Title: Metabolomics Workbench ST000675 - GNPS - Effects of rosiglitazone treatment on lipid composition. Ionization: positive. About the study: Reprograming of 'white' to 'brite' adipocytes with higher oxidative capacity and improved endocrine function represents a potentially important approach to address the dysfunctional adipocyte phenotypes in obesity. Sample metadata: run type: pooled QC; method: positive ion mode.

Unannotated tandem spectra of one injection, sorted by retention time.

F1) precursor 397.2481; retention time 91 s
59.0646,25
107.0912,13
119.0858,47
133.0626,28
171.1081,11
216.9584,6
380.2155,56
397.2431,100

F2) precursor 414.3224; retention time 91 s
88.1138,20
89.0659,6
100.1146,29
102.1258,4
119.0814,6
121.0680,15
165.0904,15
247.2010,6
271.1519,55
294.1851,21
354.2067,10
397.2079,34
397.2938,83
414.3262,100

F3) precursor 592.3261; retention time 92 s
119.0811,6
119.0910,27
129.0519,3
133.0710,22
279.1256,26
413.2057,36
532.1955,24
547.2767,100

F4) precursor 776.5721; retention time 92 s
133.0873,1
177.1158,2
438.2089,6
591.3522,3
759.5231,5
759.5511,8
776.5757,100

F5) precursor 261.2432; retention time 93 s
59.0644,8
74.1000,6
98.9771,100
99.9778,26
99.9876,10
140.0030,41
158.9966,26
159.0299,30
159.9707,17
160.0352,35
201.0638,39
220.1035,10
243.2095,5

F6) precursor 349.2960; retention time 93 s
84.0839,5
98.9817,10
165.0977,20
194.0868,11
207.0871,15
207.1482,95
266.1407,9
266.1884,17
290.2154,13
296.9113,14
308.1508,100
332.0136,10

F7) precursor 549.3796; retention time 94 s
89.0618,7
119.0821,6
133.0848,4
175.0863,5
235.1507,9
249.1264,6
265.2550,16
309.2786,71
505.0789,6
523.3450,51
531.8582,76
532.2977,9
540.8634,9
549.3792,100

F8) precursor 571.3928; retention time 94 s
89.0626,6
133.0884,24
221.1443,2
283.2608,2
309.2791,45
375.2039,4
501.3414,8
545.3572,46
553.8351,5
553.8784,34
554.3600,5
571.3926,100

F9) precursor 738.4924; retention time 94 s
89.0596,2
133.0848,4
309.2773,31
351.2919,2
721.4572,9
729.9425,10
729.9805,37
738.4907,100

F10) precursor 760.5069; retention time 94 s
89.0632,2
131.0735,2
133.0849,6
177.1063,3
309.2791,27
743.4911,6
751.9625,6
752.0089,15
760.5046,100

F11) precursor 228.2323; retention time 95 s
67.0555,7
69.0732,6
81.0774,6
101.0336,7
105.0353,16
127.9586,5
147.1170,8
149.0584,28
175.1460,9
186.9825,9
193.0887,13
211.1286,7
211.1676,13
228.2310,100

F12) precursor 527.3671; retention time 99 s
89.0599,2
133.0848,2
177.1128,3
309.2789,37
327.2011,7
455.2648,17
465.0286,17
467.1631,30
501.3345,35
509.8554,13
510.3591,13
527.3611,100

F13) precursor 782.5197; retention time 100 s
89.0639,4
133.0826,3
243.1125,6
309.2789,25
327.2050,3
331.1677,7
765.4917,8
773.9854,21
774.0218,3
782.5137,100

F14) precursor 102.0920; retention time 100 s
57.0720,2
58.0683,6
60.0478,100
60.0838,18
73.0902,2
74.0998,9
102.0933,94

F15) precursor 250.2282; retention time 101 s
84.0806,5
101.0551,7
107.0590,11
120.0768,7
123.0788,13
124.0885,44
165.1241,4
166.1335,72
167.1534,7
190.1245,9
208.1807,58
208.2016,5
215.0798,10
250.2274,100

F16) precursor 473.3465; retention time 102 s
59.0647,11
473.3466,100

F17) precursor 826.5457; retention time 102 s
133.0837,13
177.1119,3
309.2717,62
335.2864,7
441.3609,11
459.2841,3
532.3183,9
564.3458,9
809.5066,15
818.0325,63
826.5530,100

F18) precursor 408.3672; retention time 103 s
149.0265,40
155.0038,4
391.2814,45
408.3643,100

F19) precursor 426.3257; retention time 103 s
89.0620,17
100.1110,10
133.0883,24
134.0858,8
177.1141,9
240.1545,41
241.1557,51
318.2005,62
326.7090,42
409.2704,27
409.3481,100
426.3195,63

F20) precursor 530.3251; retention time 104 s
133.1029,1
358.3107,6
389.3014,100
426.2361,6
530.3325,46

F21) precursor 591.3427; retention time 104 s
531.1771,10
591.3459,100

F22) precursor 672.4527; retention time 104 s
89.0673,18
133.0972,16
177.1094,11
309.2661,22
309.2892,44
547.0153,20
599.2625,68
612.2156,28
655.3194,100
655.4125,29
655.4424,29
663.9161,43
663.9407,32

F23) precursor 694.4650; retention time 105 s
133.0894,3
177.1047,6
184.0747,3
309.2809,38
419.2209,8
579.5338,37
588.2967,7
632.3309,2
641.9158,10
677.4412,17
685.9422,17
685.9644,29
685.9811,5
694.4657,100

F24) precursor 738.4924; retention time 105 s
89.0640,7
133.0880,7
177.1130,8
195.1198,7
239.1516,3
265.1634,6
309.2810,36
309.2979,5
729.9824,59
738.4899,100

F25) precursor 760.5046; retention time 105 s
133.0877,10
175.0997,3
177.1136,5
309.2795,54
375.1783,2
507.3659,7
700.3752,9
751.9742,17
751.9965,39
760.5067,100

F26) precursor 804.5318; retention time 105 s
87.0450,3
221.1321,3
309.2741,18
309.2909,7
564.4603,5
760.3657,4
787.4912,16
796.0269,16
804.5224,100

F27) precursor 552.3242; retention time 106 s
88.0747,7
88.1141,100
237.1730,11
319.1905,4
427.3456,10
448.0954,5
472.3676,16
490.1345,22
492.1433,16
492.1692,13
508.1244,17

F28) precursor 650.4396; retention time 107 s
89.0616,4
133.0878,6
184.0766,3
195.1172,6
265.2475,4
309.2781,34
415.2540,4
467.1626,3
473.2603,3
563.4144,3
633.3970,6
633.4199,17
641.9247,53
650.4363,100

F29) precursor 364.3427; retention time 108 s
57.0732,9
131.0832,20
151.0982,42
161.0660,7
222.1645,17
251.0357,18
251.0502,27
252.0498,100
281.1576,77
304.2409,20
319.2863,31
329.2481,10
347.1901,64

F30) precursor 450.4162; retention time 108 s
88.1130,10
151.0196,3
244.9984,4
319.1910,3
354.9903,3
433.1519,100
450.4229,10
